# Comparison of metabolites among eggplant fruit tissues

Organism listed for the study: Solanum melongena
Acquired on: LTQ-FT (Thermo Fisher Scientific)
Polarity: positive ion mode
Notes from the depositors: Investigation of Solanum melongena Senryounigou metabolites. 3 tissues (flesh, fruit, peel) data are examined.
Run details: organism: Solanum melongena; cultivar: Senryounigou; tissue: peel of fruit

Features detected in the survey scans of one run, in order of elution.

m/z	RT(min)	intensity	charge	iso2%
479.313	38.40	3.9e3	-	-
239.145	38.40	3.6e3	-	-
239.147	38.40	2.4e3	-	-
597.288	38.40	1.7e3	-	-
1101.535	38.40	1.4e3	-	-
239.137	38.40	1.4e3	-	-
478.317	38.43	4.2e3	-	-
540.947	38.43	3.7e3	-	-
478.325	38.43	1.9e3	-	-
597.255	38.43	1.8e3	-	-
478.248	38.43	1.8e3	-	-
304.635	38.43	1.4e3	-	-
304.641	38.43	1.2e3	-	-
1133.790	38.43	9.8e2	-	-
378.051	38.43	6.4e2	-	-
1104.706	38.47	1.7e3	-	-
1132.674	38.51	2.0e3	1	-
541.281	38.55	2.0e3	-	-
378.016	38.55	1.9e3	-	-
1139.560	38.55	1.4e3	-	-
784.585	38.59	1.3e3	-	-
672.388	38.59	1.1e3	-	-
540.612	38.64	3.5e3	-	-
725.494	38.64	1.1e3	-	-
551.330	38.64	6.9e2	-	-
601.334	38.68	4.1e3	1	-
583.324	38.68	2.3e3	1	-
685.480	38.68	2.0e3	-	-
235.177	38.73	2.3e3	1	-
1102.827	38.73	1.3e3	-	-
609.229	38.73	1.2e3	-	-
1102.580	38.73	1.1e3	1	-
1132.789	38.73	1.1e3	-	-
810.350	38.73	9.5e2	-	-
738.529	38.73	8.6e2	-	-
714.486	38.73	8.4e2	-	-
610.234	38.73	8.3e2	-	-
601.286	38.73	7.0e2	-	-
1120.784	38.73	6.4e2	-	-
377.048	38.73	5.0e2	-	-
236.184	38.77	2.7e3	-	-
1118.553	38.77	1.3e3	-	-
626.280	38.77	1.1e3	-	-
1103.755	38.77	7.9e2	-	-
618.362	38.82	1.4e3	-	-
1124.738	38.82	1.1e3	-	-
1142.661	38.82	1.1e3	-	-
449.253	38.82	9.0e2	-	-
745.487	38.82	8.9e2	-	-
714.475	38.82	8.6e2	-	-
515.332	38.86	2.3e3	-	-
515.341	38.86	1.9e3	-	-
1470.095	38.86	1.7e3	-	-
515.314	38.86	1.4e3	-	-
532.329	38.86	1.4e3	-	-
595.472	38.86	1.0e3	-	-
810.482	38.86	8.1e2	-	-
449.247	38.86	6.8e2	-	-
235.177	38.91	2.1e3	-	-
470.357	38.91	1.2e3	-	-
377.032	38.91	7.1e2	-	-
810.327	38.95	1.0e3	-	-
309.998	38.95	7.8e2	-	-
1124.710	38.99	1.9e3	-	-
811.920	38.99	1.9e3	-	-
449.271	38.99	1.2e3	-	-
810.962	38.99	1.2e3	-	-
1123.555	38.99	1.2e3	-	-
850.498	38.99	6.6e2	-	-
609.268	39.03	2.1e3	-	-
293.215	39.03	1.8e3	-	-
492.309	39.03	1.4e3	-	-
1123.771	39.03	1.2e3	1	-
1102.647	39.03	1.1e3	-	-
610.299	39.03	9.0e2	-	-
833.424	39.03	7.7e2	-	-
117.590	39.03	7.5e2	-	-
1125.684	39.08	2.8e3	-	-
376.019	39.08	1.8e3	-	-
293.205	39.08	1.6e3	-	-
466.293	39.12	1.7e3	-	-
1118.629	39.12	1.3e3	-	-
1123.595	39.12	1.1e3	-	-
188.017	39.12	8.9e2	-	-
609.319	39.12	7.4e2	-	-
726.508	39.16	2.0e3	1	-
1123.734	39.16	1.4e3	-	-
810.393	39.16	1.2e3	-	-
714.474	39.16	1.0e3	-	-
810.852	39.16	8.2e2	-	-
117.589	39.16	7.4e2	-	-
377.041	39.21	1.6e3	-	-
607.264	39.21	1.5e3	-	-
611.287	39.21	1.2e3	-	-
833.565	39.21	1.2e3	-	-
714.541	39.21	6.1e2	-	-
189.015	39.21	5.4e2	-	-
833.472	39.25	1.6e3	-	-
277.216	39.25	1.4e3	-	-
559.343	39.25	9.8e2	-	-
811.370	39.25	9.8e2	-	-
714.439	39.25	5.4e2	-	-
647.307	39.30	1.5e3	-	-
763.532	39.30	1.2e3	-	-
1123.510	39.30	1.2e3	-	-
540.928	39.30	7.6e2	-	-
1119.599	39.30	6.9e2	-	-
378.016	39.34	1.9e3	-	-
1119.776	39.34	1.6e3	-	-
709.501	39.34	7.0e2	-	-
376.013	39.34	5.1e2	-	-
833.544	39.39	1.6e3	-	-
784.586	39.39	1.2e3	-	-
745.485	39.39	9.9e2	-	-
738.547	39.39	9.6e2	-	-
1140.560	39.39	7.3e2	-	-
236.180	39.39	4.6e2	-	-
851.548	39.44	1.8e3	-	-
835.523	39.44	1.5e3	-	-
745.541	39.44	8.3e2	-	-
610.309	39.44	8.1e2	-	-
1141.604	39.44	5.6e2	-	-
376.060	39.44	5.5e2	-	-
1120.695	39.48	1.1e3	-	-
391.284	39.53	2.2e3	-	-
117.589	39.53	7.3e2	-	-
1133.795	39.53	7.1e2	-	-
293.204	39.53	6.6e2	-	-
709.443	39.53	6.1e2	-	-
469.354	39.57	2.7e3	-	-
703.510	39.57	1.0e3	-	-
1123.818	39.57	6.5e2	-	-
376.006	39.57	5.2e2	-	-
811.353	39.57	5.0e2	-	-
724.458	39.57	4.6e2	-	-
600.412	39.62	3.5e3	-	-
293.212	39.62	3.3e3	-	-
597.304	39.62	3.1e3	1	-
762.529	39.62	2.4e3	-	-
518.324	39.62	2.3e3	-	-
311.222	39.62	2.3e3	-	-
614.330	39.62	2.3e3	-	-
599.437	39.62	1.1e3	-	-
738.473	39.62	9.5e2	-	-
833.423	39.62	7.6e2	-	-
834.474	39.62	7.1e2	-	-
540.624	39.62	5.8e2	-	-
1139.484	39.62	5.2e2	-	-
378.008	39.62	4.9e2	-	-
579.294	39.66	2.5e3	-	-
1119.695	39.66	2.2e3	-	-
599.386	39.66	2.1e3	-	-
687.486	39.66	7.9e2	-	-
235.168	39.66	4.5e2	-	-
378.040	39.71	2.8e3	-	-
739.511	39.71	2.7e3	-	-
702.507	39.71	2.2e3	-	-
541.281	39.71	1.9e3	-	-
1118.855	39.71	1.2e3	-	-
810.393	39.71	1.1e3	-	-
1118.552	39.71	1.0e3	-	-
1119.630	39.71	9.5e2	-	-
1141.711	39.71	9.4e2	-	-
610.233	39.71	7.2e2	-	-
540.593	39.71	7.0e2	-	-
715.474	39.71	6.5e2	-	-
189.015	39.71	5.8e2	-	-
376.047	39.75	1.1e3	-	-
601.426	39.75	1.0e3	-	-
1124.598	39.75	9.7e2	-	-
1139.783	39.75	7.7e2	-	-
714.526	39.75	6.7e2	-	-
377.027	39.75	6.4e2	-	-
573.488	39.80	2.0e3	-	-
376.019	39.80	1.6e3	-	-
707.476	39.80	1.2e3	-	-
810.829	39.80	9.2e2	-	-
850.574	39.80	5.9e2	-	-
454.293	39.84	2.5e3	-	-
1102.539	39.84	1.3e3	-	-
382.029	39.84	8.7e2	-	-
714.438	39.84	6.0e2	-	-
707.447	39.84	5.8e2	-	-
1140.576	39.89	9.8e2	-	-
609.215	39.89	8.2e2	-	-
709.446	39.89	6.8e2	-	-
739.535	39.89	5.8e2	-	-
850.544	39.93	4.0e3	-	-
724.492	39.93	2.7e3	1	-
235.192	39.93	6.2e2	-	-
391.284	39.98	2.2e3	-	-
810.460	39.98	1.4e3	1	-
554.345	39.98	1.3e3	-	-
834.477	39.98	9.6e2	-	-
702.475	39.98	6.6e2	-	-
574.491	40.02	1.3e3	-	-
249.206	40.02	1.2e3	-	-
595.472	40.02	1.0e3	-	-
748.522	40.02	1.0e3	-	-
405.197	40.02	8.1e2	-	-
551.340	40.02	4.9e2	-	-
707.431	40.07	1.4e3	-	-
1124.768	40.07	8.2e2	-	-
811.443	40.07	5.4e2	-	-
551.352	40.11	3.1e3	-	-
833.496	40.11	1.1e3	-	-
380.022	40.11	1.1e3	-	-
810.396	40.11	1.0e3	-	-
117.589	40.11	6.3e2	-	-
235.184	40.16	2.2e3	-	-
1124.512	40.16	9.2e2	-	-
304.647	40.16	7.5e2	-	-
745.540	40.16	6.1e2	-	-
376.019	40.21	1.9e3	-	-
376.048	40.21	1.4e3	-	-
610.299	40.21	9.5e2	-	-
376.053	40.21	8.3e2	-	-
850.497	40.21	7.0e2	-	-
540.926	40.21	6.6e2	-	-
739.548	40.21	6.2e2	-	-
377.032	40.21	5.3e2	-	-
1124.597	40.25	8.1e2	-	-
236.184	40.30	2.7e3	-	-
728.523	40.30	2.6e3	-	-
378.016	40.30	1.7e3	-	-
382.029	40.30	9.1e2	-	-
609.319	40.30	7.8e2	-	-
1119.856	40.30	7.4e2	-	-
188.018	40.30	7.2e2	-	-
378.041	40.34	2.2e3	1	-
1101.614	40.34	1.9e3	-	-
738.529	40.34	1.1e3	-	-
380.021	40.34	9.9e2	-	-
745.464	40.34	7.6e2	-	-
708.436	40.34	7.0e2	-	-
685.450	40.34	6.4e2	-	-
188.017	40.39	7.0e2	-	-
810.479	40.39	5.9e2	-	-
507.255	40.44	1.5e3	-	-
554.346	40.44	1.5e3	-	-
1123.760	40.44	1.0e3	-	-
834.547	40.44	7.3e2	-	-
1102.828	40.44	7.2e2	-	-
379.032	40.44	5.9e2	-	-
833.425	40.44	5.7e2	-	-
685.481	40.48	2.8e3	1	-
541.281	40.48	2.1e3	-	-
507.278	40.48	1.9e3	-	-
489.261	40.48	1.5e3	-	-
755.568	40.48	1.4e3	1	-
763.531	40.48	1.1e3	-	-
810.392	40.48	1.1e3	-	-
712.500	40.48	1.1e3	-	-
810.350	40.48	9.4e2	-	-
707.398	40.48	8.1e2	-	-
559.343	40.48	7.7e2	-	-
507.287	40.48	5.9e2	-	-
540.932	40.48	4.8e2	-	-
746.506	40.52	2.5e3	-	-
524.318	40.52	7.3e2	-	-
376.015	40.52	7.3e2	-	-
524.309	40.52	6.9e2	-	-
551.853	40.57	2.3e3	-	-
727.509	40.57	9.5e2	-	-
198.185	40.57	7.5e2	-	-
540.960	40.57	5.4e2	-	-
599.410	40.62	1.9e3	-	-
740.524	40.62	1.4e3	-	-
308.001	40.62	1.0e3	-	-
687.496	40.66	1.9e3	-	-
541.281	40.66	1.5e3	-	-
756.554	40.66	9.8e2	-	-
707.488	40.66	7.5e2	-	-
810.831	40.66	6.6e2	-	-
934.646	40.70	1.3e3	-	-
610.233	40.70	7.5e2	-	-
454.262	40.74	1.8e3	-	-
1119.817	40.74	1.4e3	-	-
379.038	40.77	3.6e3	-	-
811.443	40.77	1.1e3	-	-
517.337	40.80	3.9e3	-	-
1140.616	40.80	2.2e3	-	-
1132.571	40.80	1.0e3	-	-
379.028	40.80	8.6e2	-	-
499.326	40.83	3.6e3	-	-
1142.659	40.83	1.2e3	-	-
970.622	40.87	3.9e3	-	-
454.320	40.87	1.9e3	-	-
227.151	40.87	1.7e3	-	-
1139.613	40.90	3.1e3	-	-
173.448	40.90	2.8e3	-	-
455.268	40.90	2.5e3	-	-
1140.743	40.90	1.7e3	-	-
1139.774	40.90	1.2e3	-	-
519.820	40.93	3.8e3	-	-
1039.761	40.93	3.6e3	-	-
260.673	40.93	3.3e3	-	-
521.296	40.93	2.9e3	-	-
260.661	40.93	2.4e3	-	-
520.411	40.93	2.2e3	-	-
1130.625	40.93	2.1e3	-	-
521.289	40.93	2.0e3	-	-
173.781	40.93	2.0e3	-	-
227.138	40.93	1.8e3	-	-
521.267	40.93	1.7e3	-	-
173.450	40.93	1.5e3	-	-
974.603	40.95	3.6e3	-	-
173.442	40.95	3.3e3	-	-
1039.466	40.95	2.5e3	3	-
227.149	40.95	1.6e3	-	-
907.663	40.95	1.4e3	-	-
1102.544	40.95	1.3e3	-	-
173.441	40.98	3.3e3	-	-
173.440	40.98	2.6e3	-	-
519.829	40.98	2.6e3	-	-
520.234	40.98	2.2e3	-	-
1040.798	40.98	2.0e3	-	-
173.438	40.98	1.6e3	-	-
519.795	40.98	1.6e3	-	-
260.149	40.98	1.6e3	-	-
173.446	41.01	3.4e3	3	-
173.445	41.01	3.2e3	3	-
260.152	41.01	2.4e3	-	-
130.081	41.01	2.0e3	-	-
754.513	41.01	1.9e3	-	-
456.295	41.01	1.7e3	-	-
260.154	41.04	3.2e3	-	-
173.449	41.04	2.6e3	-	-
378.015	41.04	1.6e3	-	-
130.083	41.04	1.6e3	-	-
1139.570	41.04	1.5e3	-	-
130.082	41.07	1.2e3	-	-
1124.738	41.07	1.0e3	-	-
1118.773	41.10	2.5e3	-	-
260.181	41.10	1.8e3	-	-
1102.751	41.10	1.4e3	-	-
1139.699	41.14	2.3e3	-	-
391.284	41.14	2.3e3	-	-
1139.739	41.14	2.3e3	-	-
1132.826	41.14	1.7e3	-	-
235.175	41.20	1.8e3	-	-
304.634	41.20	1.0e3	-	-
610.260	41.20	9.2e2	-	-
551.853	41.24	2.1e3	-	-
559.353	41.24	1.3e3	-	-
235.173	41.28	1.3e3	-	-
833.565	41.28	1.0e3	-	-
833.545	41.28	9.9e2	-	-
236.184	41.32	2.3e3	-	-
707.476	41.32	1.2e3	-	-
810.351	41.32	9.7e2	-	-
551.352	41.36	2.5e3	-	-
573.488	41.36	1.8e3	-	-
380.022	41.36	1.0e3	-	-
745.540	41.36	6.9e2	-	-
610.298	41.36	6.8e2	-	-
378.007	41.36	5.7e2	-	-
540.612	41.40	3.8e3	-	-
601.425	41.40	2.2e3	-	-
376.019	41.40	1.8e3	-	-
810.962	41.40	1.2e3	-	-
810.942	41.40	1.2e3	2	-
1123.591	41.40	1.1e3	-	-
1124.512	41.40	8.3e2	-	-
702.507	41.44	2.1e3	-	-
378.016	41.44	1.7e3	-	-
715.511	41.44	1.5e3	-	-
1120.847	41.44	6.9e2	-	-
1132.707	41.48	1.5e3	-	-
638.440	41.48	1.3e3	-	-
189.016	41.48	7.5e2	-	-
1119.659	41.53	9.1e2	-	-
249.206	41.53	8.3e2	-	-
469.339	41.53	6.0e2	-	-
707.495	41.53	5.8e2	-	-
610.235	41.53	3.9e2	-	-
295.226	41.57	2.3e3	-	-
1123.773	41.57	1.6e3	1	-
1123.510	41.57	1.2e3	-	-
1118.553	41.57	1.1e3	-	-
1124.592	41.57	1.0e3	-	-
236.181	41.57	7.3e2	-	-
1119.634	41.57	7.0e2	-	-
935.651	41.62	1.6e3	-	-
602.429	41.66	9.9e2	-	-
376.052	41.66	8.8e2	-	-
609.266	41.71	1.3e3	-	-
295.230	41.71	9.2e2	-	-
1123.758	41.71	9.1e2	-	-
574.491	41.71	7.5e2	-	-
755.567	41.75	2.8e3	-	-
710.484	41.75	2.1e3	-	-
376.019	41.75	1.8e3	-	-
810.440	41.75	1.4e3	-	-
810.460	41.75	1.4e3	-	-
1124.558	41.75	8.2e2	-	-
381.042	41.75	8.0e2	-	-
117.589	41.75	7.2e2	-	-
724.456	41.75	7.1e2	-	-
117.590	41.75	4.6e2	-	-
